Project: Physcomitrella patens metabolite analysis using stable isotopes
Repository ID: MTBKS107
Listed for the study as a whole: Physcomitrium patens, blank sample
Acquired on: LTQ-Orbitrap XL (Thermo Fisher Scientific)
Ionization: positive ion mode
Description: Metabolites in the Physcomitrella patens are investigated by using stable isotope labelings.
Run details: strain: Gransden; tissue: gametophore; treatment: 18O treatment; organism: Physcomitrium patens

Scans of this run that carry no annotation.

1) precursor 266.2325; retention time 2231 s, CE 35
224.123:58 249.154:1000 251.060:87

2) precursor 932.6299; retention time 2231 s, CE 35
335.247:67 357.063:129 419.959:118 421.406:225 572.753:752
573.459:904 588.522:355 590.720:465 591.391:1000 640.152:59
655.426:160 664.545:265 801.093:222 829.465:192 833.967:136
842.946:252 844.544:73 856.008:50 886.193:41 896.677:190
914.061:315 923.117:326

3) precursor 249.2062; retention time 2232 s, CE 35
100.931:59 114.926:285 117.119:114 172.965:1000 174.968:56
230.859:63

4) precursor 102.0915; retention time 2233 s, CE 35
60.163:517 74.223:44 81.565:1000 89.904:41 90.508:230

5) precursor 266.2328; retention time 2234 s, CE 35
224.163:43 248.308:351 249.062:1000 249.907:40 251.209:55

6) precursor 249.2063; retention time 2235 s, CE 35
114.948:365 116.994:137 173.137:1000 175.164:59 207.116:45
230.982:79

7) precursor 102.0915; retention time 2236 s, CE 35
60.143:467 74.173:49 81.584:1000 89.855:60 90.490:237

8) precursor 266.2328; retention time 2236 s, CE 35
224.798:109 249.286:1000 251.044:65

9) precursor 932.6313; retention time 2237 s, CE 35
299.266:50 558.291:174 571.309:76 573.410:836 591.344:1000
592.093:111 605.279:91 606.333:221 618.324:165 655.794:299
670.838:76 713.940:147 751.465:47 813.548:469 834.339:44
844.526:131 886.298:190 908.769:178 914.640:713

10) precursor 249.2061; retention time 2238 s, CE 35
101.043:76 114.928:373 117.070:121 173.065:1000 175.012:61
230.970:82

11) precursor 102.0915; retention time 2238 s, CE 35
84.060:328 91.119:163 98.882:1000

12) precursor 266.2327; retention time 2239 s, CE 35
230.052:63 248.222:300 249.121:1000 251.171:48

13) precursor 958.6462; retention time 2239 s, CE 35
337.071:138 367.325:659 599.396:129 617.498:495 787.469:1000
796.272:914 811.895:208 832.939:579 870.271:744 882.585:128
907.835:127 931.143:430 939.882:985

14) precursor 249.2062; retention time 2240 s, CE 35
114.991:303 117.009:141 173.040:1000 174.972:59 231.039:57

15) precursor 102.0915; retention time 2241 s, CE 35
60.127:414 74.107:56 81.633:1000 90.411:320

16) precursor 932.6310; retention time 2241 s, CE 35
282.225:57 335.228:74 389.082:140 455.312:88 573.538:671
591.340:1000 675.651:178 691.345:276 735.693:222 757.420:122
761.642:82 765.689:78 831.703:89 878.622:79 912.618:453
914.155:359 914.788:371

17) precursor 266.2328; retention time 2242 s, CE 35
224.910:61 230.121:52 236.114:46 249.177:1000 251.083:40
256.960:52

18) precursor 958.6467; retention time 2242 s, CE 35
509.394:368 525.915:315 561.512:123 617.454:1000 741.674:326
795.847:186 854.771:118 912.500:624 940.398:347

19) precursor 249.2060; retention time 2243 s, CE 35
101.033:50 114.944:337 117.111:100 172.967:1000 175.039:52
231.012:64

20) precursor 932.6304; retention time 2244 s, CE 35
280.267:404 313.335:114 590.811:469 591.616:221 633.471:105
675.989:257 717.556:193 729.600:284 760.232:665 776.434:243
791.560:641 851.790:98 896.273:791 908.908:450 912.521:130
914.239:1000

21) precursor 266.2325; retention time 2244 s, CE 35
224.249:49 225.164:50 238.042:42 249.060:1000 250.930:90

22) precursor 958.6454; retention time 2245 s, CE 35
357.137:173 463.224:387 483.118:241 573.353:572 617.931:1000
761.025:426 831.598:576 868.443:291 881.436:997 895.336:842
896.366:371 921.369:910 940.170:201

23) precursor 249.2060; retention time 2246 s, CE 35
101.137:50 114.931:361 117.083:119 173.069:1000 175.123:60
231.023:59

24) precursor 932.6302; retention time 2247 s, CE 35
313.333:161 335.105:151 464.153:67 573.023:359 573.686:1000
591.476:298 655.401:245 679.016:290 681.478:759 770.736:123
771.776:263 792.686:289 813.673:157 830.527:216 846.025:265
869.367:188 878.833:145 888.471:245 896.529:539 913.917:196
914.899:95

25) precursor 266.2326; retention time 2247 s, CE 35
224.233:47 225.133:50 248.165:150 249.142:1000 250.976:70

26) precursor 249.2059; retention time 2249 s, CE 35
101.064:56 114.913:292 172.967:1000 175.010:62 231.089:71

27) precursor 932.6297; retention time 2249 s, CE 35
313.367:914 335.323:400 351.383:172 377.255:80 442.849:391
492.516:104 533.535:335 573.509:533 591.384:893 620.785:181
666.605:116 681.512:680 682.733:412 757.595:760 807.537:159
834.705:379 886.485:1000 896.639:203 912.027:256 914.562:349

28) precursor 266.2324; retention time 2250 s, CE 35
225.068:52 238.140:56 248.229:450 249.065:1000 250.938:94

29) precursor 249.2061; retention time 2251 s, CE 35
100.916:51 115.061:254 172.997:1000 175.073:66 231.074:80

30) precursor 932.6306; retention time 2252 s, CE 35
347.062:46 410.185:98 478.236:204 519.390:83 573.468:322
590.295:200 591.378:1000 607.553:83 621.083:78 640.155:164
655.196:113 678.297:64 780.018:64 817.844:98 837.627:74
847.740:83 885.769:200 887.228:64 900.281:119 914.454:258
922.198:105
